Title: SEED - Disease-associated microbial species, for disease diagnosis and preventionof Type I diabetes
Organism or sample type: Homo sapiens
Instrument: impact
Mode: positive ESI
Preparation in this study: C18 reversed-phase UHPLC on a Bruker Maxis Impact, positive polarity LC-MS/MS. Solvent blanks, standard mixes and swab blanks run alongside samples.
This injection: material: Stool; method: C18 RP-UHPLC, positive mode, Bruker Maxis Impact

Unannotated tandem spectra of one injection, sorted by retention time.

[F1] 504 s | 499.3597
499.3618 | 1.00
497.3766 | 0.13
497.2827 | 0.04
496.3349 | 0.02
483.3419 | 0.03
457.3196 | 0.01
322.8741 | 0.01
191.1816 | 0.02
158.9639 | 0.03

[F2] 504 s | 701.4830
701.4824 | 1.00
699.4628 | 0.01
698.4381 | 0.01
365.1339 | 0.01

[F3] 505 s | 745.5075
745.5085 | 1.00
743.4829 | 0.02
743.4168 | 0.01
742.5145 | 0.01
310.2802 | 0.01
309.2777 | 0.01

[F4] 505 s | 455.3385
455.3337 | 1.00
453.3415 | 0.14
452.3243 | 0.16
439.3444 | 0.03
438.3448 | 0.03
437.3433 | 0.07
149.1311 | 0.04
147.1172 | 0.04
145.1008 | 0.03
135.1151 | 0.05
109.1010 | 0.03

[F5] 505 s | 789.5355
789.5349 | 1.00
787.5143 | 0.01
786.5421 | 0.01
475.3192 | 0.01
365.1311 | 0.01
337.1052 | 0.01
310.2816 | 0.01
309.2777 | 0.01

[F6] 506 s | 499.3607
499.3617 | 1.00
497.3783 | 0.10
497.3291 | 0.06
496.3406 | 0.01
226.9505 | 0.01
158.9666 | 0.01
90.9762 | 0.02

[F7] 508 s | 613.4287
613.4287 | 1.00
611.9122 | 0.05
611.4092 | 0.10
317.1683 | 0.01

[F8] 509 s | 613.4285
613.4291 | 1.00
611.9091 | 0.08
611.4059 | 0.14
610.4218 | 0.01
561.3654 | 0.01
545.3434 | 0.01
331.1628 | 0.01
317.1715 | 0.02

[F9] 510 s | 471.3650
471.3673 | 1.00
469.3630 | 0.09
337.0992 | 0.02

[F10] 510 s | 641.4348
641.4357 | 1.00
639.9146 | 0.01
639.4532 | 0.03
638.9033 | 0.01
638.4532 | 0.01
638.4080 | 0.01
621.4117 | 0.01
338.1102 | 0.01
337.1040 | 0.04
326.1983 | 0.01
325.1955 | 0.03
305.1591 | 0.02

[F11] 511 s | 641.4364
641.4362 | 1.00
639.4244 | 0.02
639.3445 | 0.01
638.4100 | 0.02
430.8512 | 0.01
337.1058 | 0.02
326.2017 | 0.01
325.1984 | 0.02
305.1581 | 0.01
175.1313 | 0.01
117.0920 | 0.01

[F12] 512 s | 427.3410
427.3419 | 1.00
425.3238 | 0.07
283.2457 | 0.05
158.9654 | 0.09
109.1035 | 0.05
90.9771 | 0.11

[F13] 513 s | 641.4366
641.4362 | 1.00
639.4287 | 0.01
638.4413 | 0.01
638.4157 | 0.01
337.1044 | 0.01
325.1984 | 0.01
305.1542 | 0.01
175.1322 | 0.01
117.0898 | 0.01

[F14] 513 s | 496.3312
496.3293 | 1.00
494.3672 | 0.07
493.3307 | 0.12
313.2723 | 0.08
226.9480 | 0.06
158.9644 | 0.07
125.0987 | 0.06
123.0809 | 0.05
97.1049 | 0.05
95.0868 | 0.05
90.9783 | 0.07

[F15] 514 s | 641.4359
641.4363 | 1.00
639.4196 | 0.01
337.1053 | 0.01
325.1983 | 0.01
305.1598 | 0.01
117.0913 | 0.01

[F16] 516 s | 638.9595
637.4064 | 0.86
636.4229 | 0.38
635.9175 | 0.26
635.4450 | 0.51
621.4162 | 0.26
571.3986 | 0.39
563.3771 | 0.33
505.3310 | 0.35
447.2948 | 0.75
390.2561 | 0.21
389.2491 | 0.46
337.1037 | 0.75
326.1988 | 0.24
325.1995 | 1.00
313.1966 | 0.21
305.1565 | 0.41
297.2810 | 0.22
175.1327 | 0.35
157.1033 | 0.21
117.0915 | 0.40

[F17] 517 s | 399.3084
399.3081 | 1.00
397.3263 | 0.10
109.1023 | 0.21

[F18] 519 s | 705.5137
705.5123 | 1.00
703.9547 | 0.02
703.4909 | 0.05
702.5097 | 0.03
702.3917 | 0.01
640.4282 | 0.01
543.4465 | 0.01
542.4390 | 0.01
366.1427 | 0.02
365.1356 | 0.13
337.1108 | 0.02
226.9516 | 0.02

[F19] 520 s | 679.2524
677.4504 | 0.37
676.9404 | 0.04
676.5082 | 0.06
676.4503 | 0.08
675.9532 | 0.08
675.4998 | 0.03
675.4545 | 0.04
641.9438 | 0.03
366.1396 | 0.22
365.1347 | 1.00
338.1084 | 0.10
337.1048 | 0.53

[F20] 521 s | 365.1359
365.1360 | 1.00
300.8863 | 0.05
243.0996 | 0.06
159.1142 | 0.07
158.9641 | 0.11
147.1173 | 0.04
145.1044 | 0.04
109.1016 | 0.04
90.9772 | 0.22

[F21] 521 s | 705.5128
705.5125 | 1.00
703.9494 | 0.01
703.4844 | 0.05
702.5018 | 0.02
670.9581 | 0.02
670.4565 | 0.02
651.3272 | 0.01
543.4453 | 0.01
542.4394 | 0.04
540.4617 | 0.02
524.4263 | 0.01
522.4465 | 0.01
366.1358 | 0.02
365.1365 | 0.11
261.1109 | 0.01
226.9526 | 0.02
176.0911 | 0.01
158.9632 | 0.01
158.0809 | 0.01
140.0715 | 0.01

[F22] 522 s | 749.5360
749.5381 | 1.00
747.9566 | 0.02
747.5342 | 0.12
747.3995 | 0.02
746.5538 | 0.06
746.4647 | 0.03
746.3883 | 0.02
745.5490 | 0.03
365.1283 | 0.02
337.1033 | 0.03
95.0852 | 0.02

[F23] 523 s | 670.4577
670.4567 | 1.00
668.5045 | 0.02
668.4543 | 0.02
668.3863 | 0.01
667.9011 | 0.01
667.5105 | 0.04
667.4534 | 0.03
667.3858 | 0.02
634.4446 | 0.01
389.2513 | 0.01
366.1396 | 0.01
365.1264 | 0.01
325.2009 | 0.01
117.0900 | 0.01

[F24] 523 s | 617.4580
617.4600 | 1.00
615.8896 | 0.02
615.4382 | 0.08
614.4227 | 0.02
602.0267 | 0.01
558.0141 | 0.09
541.0083 | 0.02
540.0074 | 0.25
477.9895 | 0.06
475.9931 | 0.05
457.9850 | 0.01
455.9845 | 0.03
416.9602 | 0.01
415.9713 | 0.04
413.9748 | 0.03
411.9845 | 0.01
393.9696 | 0.04
373.9643 | 0.01
353.9551 | 0.01
351.9600 | 0.02
337.1036 | 0.02
333.9512 | 0.01
331.9552 | 0.02
318.1815 | 0.01
317.1692 | 0.04
290.9289 | 0.02
289.9449 | 0.02
287.9454 | 0.02

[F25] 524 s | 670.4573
670.4578 | 1.00
668.5122 | 0.01
668.4466 | 0.01
667.9167 | 0.01
667.5000 | 0.02
667.4640 | 0.01
667.3936 | 0.01
505.3386 | 0.01
389.2516 | 0.01
175.1338 | 0.01
117.0887 | 0.01

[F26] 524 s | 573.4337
573.4351 | 1.00
571.8654 | 0.02
571.4205 | 0.05
570.4413 | 0.01
570.3815 | 0.01
365.1358 | 0.01
338.1113 | 0.01
337.1062 | 0.04
261.1118 | 0.02

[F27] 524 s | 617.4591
617.4602 | 1.00
615.9040 | 0.01
615.4416 | 0.04
615.4026 | 0.04
614.4722 | 0.01
614.4280 | 0.01
614.3810 | 0.01
602.0258 | 0.01
559.0147 | 0.01
558.0168 | 0.06
540.0042 | 0.15
477.9887 | 0.05
475.9938 | 0.03
457.9815 | 0.01
455.9847 | 0.02
415.9732 | 0.03
413.9737 | 0.01
393.9678 | 0.03
353.9534 | 0.01
351.9581 | 0.01
337.1010 | 0.01
333.9501 | 0.01
331.9533 | 0.02
318.1718 | 0.01
317.1725 | 0.02
289.9420 | 0.01
287.9434 | 0.01
87.0444 | 0.01

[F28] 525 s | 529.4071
529.4078 | 1.00
527.3886 | 0.02
527.3458 | 0.01
526.4590 | 0.01
526.3621 | 0.01
485.3534 | 0.01

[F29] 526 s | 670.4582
670.4587 | 1.00
667.5087 | 0.01
667.4340 | 0.01
505.3367 | 0.01
447.2957 | 0.01
389.2542 | 0.01
175.1341 | 0.01
117.0916 | 0.01

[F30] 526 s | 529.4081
529.4085 | 1.00
527.3894 | 0.05
527.3230 | 0.01
163.1514 | 0.01
